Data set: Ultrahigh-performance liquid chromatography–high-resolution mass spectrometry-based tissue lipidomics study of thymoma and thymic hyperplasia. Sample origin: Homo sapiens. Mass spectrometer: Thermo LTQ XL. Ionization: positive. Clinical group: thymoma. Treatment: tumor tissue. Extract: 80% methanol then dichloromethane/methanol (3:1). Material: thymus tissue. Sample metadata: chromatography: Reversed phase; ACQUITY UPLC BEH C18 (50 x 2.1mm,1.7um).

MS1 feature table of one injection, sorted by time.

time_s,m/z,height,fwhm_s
371,703.440,4.2e4,8
371,198.096,4.2e4,4
371,708.558,4.1e4,8
371,722.545,3.8e4,10
371,704.504,3.5e4,11
371,703.333,2.1e4,12
371,790.588,1.9e4,10
372,703.530,1.2e5,9
372,703.657,6.0e4,13
372,175.896,5.9e4,15
372,704.519,4.3e4,13
372,793.576,3.7e4,4
372,176.147,2.7e4,16
372,1066.832,2.6e4,7
372,728.518,2.5e4,12
372,703.300,2.2e4,9
372,704.433,2.0e4,8
372,727.562,1.5e4,12
372,703.927,1.5e4,6
372,703.965,1.5e4,5
372,704.118,1.5e4,9
372,156.352,1.4e4,6
372,703.234,1.4e4,9
372,704.137,1.3e4,6
372,704.016,1.3e4,8
372,704.171,1.3e4,8
372,704.229,1.3e4,4
372,703.526,1.1e5,12
372,704.627,6.9e4,4
372,817.591,3.8e4,13
372,704.483,2.9e4,11
372,752.557,1.8e4,9
372,705.748,1.8e4,11
372,768.578,1.6e4,17
372,775.547,1.6e4,7
372,876.576,1.5e4,10
372,704.056,1.3e4,8
373,703.517,1.1e5,13
373,703.636,9.5e4,15
373,703.668,6.7e4,12
373,704.739,1.4e4,12
374,703.650,7.6e4,12
374,703.496,6.1e4,16
374,703.460,4.1e4,7
374,703.324,1.9e4,9
374,690.545,1.4e4,12
374,776.578,1.2e4,17
375,862.623,1.2e5,9
375,767.541,4.0e4,6
375,703.402,3.2e4,13
375,703.418,2.9e4,12
375,707.582,2.6e4,11
375,888.594,1.3e4,10
376,812.541,2.6e4,17
376,429.437,2.1e4,12
376,864.629,2.1e4,6
376,742.573,1.9e4,16
376,966.228,1.8e4,10
376,705.619,1.5e4,4
376,889.598,1.3e4,7
378,185.377,2.0e4,15
378,768.591,1.9e4,7
378,798.599,1.7e4,9
379,863.626,5.5e4,10
379,834.581,2.6e4,7
379,804.566,1.6e4,7
379,762.046,1.6e4,10
379,618.390,1.5e4,12
379,518.493,1.4e4,8
380,782.467,1.2e5,11
380,782.931,2.1e4,10
380,785.437,1.5e4,5
380,624.481,1.3e4,7
380,782.708,5.9e4,11
380,818.604,5.0e4,10
380,782.249,3.9e4,9
380,820.523,3.8e4,13
380,782.270,3.5e4,6
380,782.878,3.4e4,10
380,783.758,3.0e4,10
380,782.290,3.0e4,13
380,783.394,2.8e4,10
380,782.867,2.7e4,5
380,813.544,1.8e4,21
380,784.674,1.5e4,8
380,1165.910,1.5e4,6
381,173.907,6.2e4,5
381,783.670,5.7e4,9
381,783.742,4.2e4,10
381,782.320,4.0e4,12
381,195.895,3.9e4,6
381,782.235,3.3e4,14
381,898.537,2.7e4,12
381,782.212,2.7e4,4
381,782.905,2.5e4,9
381,781.575,2.5e4,7
381,783.794,2.3e4,4
381,801.541,2.1e4,7
381,782.941,1.8e4,6
381,184.170,1.7e4,17
381,788.968,1.6e4,10
382,195.645,9.1e4,14
382,198.090,7.6e4,8
382,784.542,5.7e4,10
382,782.328,5.2e4,6
382,782.808,4.9e4,10
382,783.698,4.7e4,10
382,782.124,2.6e4,6
382,782.229,2.6e4,5
382,783.343,2.5e4,6
382,793.563,2.1e4,13
382,776.255,1.8e4,11
382,785.166,1.7e4,4
382,786.123,1.6e4,6
382,174.018,1.4e4,6
382,785.026,1.2e4,8
383,783.525,1.1e5,10
383,173.796,8.3e4,5
383,783.660,6.6e4,12
383,783.680,6.4e4,10
383,195.770,4.0e4,10
383,782.313,3.8e4,8
383,782.263,3.5e4,7
383,783.720,3.5e4,8
383,782.170,3.5e4,10
383,783.824,3.0e4,7
383,782.893,3.0e4,9
383,623.477,3.0e4,7
383,782.187,2.8e4,9
383,782.195,2.3e4,10
383,782.158,2.2e4,5
383,283.548,1.7e4,6
383,199.954,1.6e4,16
383,283.936,1.3e4,7
384,782.456,9.0e4,10
384,782.444,6.2e4,14
384,199.958,5.3e4,9
384,782.755,4.4e4,11
384,782.388,4.0e4,12
384,782.850,2.9e4,11
384,782.204,2.8e4,6
384,782.133,2.4e4,4
384,783.043,2.2e4,6
384,755.556,1.3e4,11
385,784.604,7.1e4,10
385,782.919,3.7e4,9
385,782.304,3.6e4,15
385,782.221,3.4e4,11
385,782.279,3.2e4,12
385,785.422,1.7e4,6
385,783.301,1.7e4,7
385,785.177,1.7e4,5
385,797.588,1.5e4,24
385,785.441,1.5e4,8
386,782.468,9.2e4,6
386,732.523,5.3e4,16
386,176.797,2.1e4,7
386,821.586,1.8e4,6
386,199.959,5.2e4,5
386,734.579,2.8e4,11
386,799.825,2.5e4,8
386,198.857,2.4e4,10
386,966.268,2.3e4,13
386,176.685,1.5e4,7
387,830.564,6.2e4,10
387,732.593,5.8e4,11
387,732.509,3.4e4,8
387,704.615,3.0e4,12
387,782.836,2.8e4,14
387,202.400,2.5e4,11
387,877.561,2.5e4,11
387,809.485,2.1e4,11
387,618.413,1.9e4,11
387,315.519,1.8e4,15
387,783.398,1.7e4,10
387,783.761,1.4e4,8
387,174.160,1.3e4,11
388,904.589,7.6e4,9
388,198.094,6.2e4,3
388,202.149,4.5e4,12
388,809.642,4.4e4,11
388,809.512,3.9e4,7
388,732.489,3.6e4,10
388,732.629,2.7e4,9
388,732.473,1.7e4,9
388,282.280,1.6e4,7
388,726.560,1.2e4,8
389,808.516,8.2e4,10
389,808.653,5.7e4,13
389,811.610,4.7e4,9
389,199.957,4.5e4,5
389,808.499,4.1e4,9
389,808.456,3.5e4,7
389,846.540,2.4e4,11
389,808.369,2.1e4,5
389,885.616,1.6e4,10
389,770.513,1.5e4,5
390,703.521,4.4e4,9
390,703.625,4.0e4,7
390,808.478,3.7e4,8
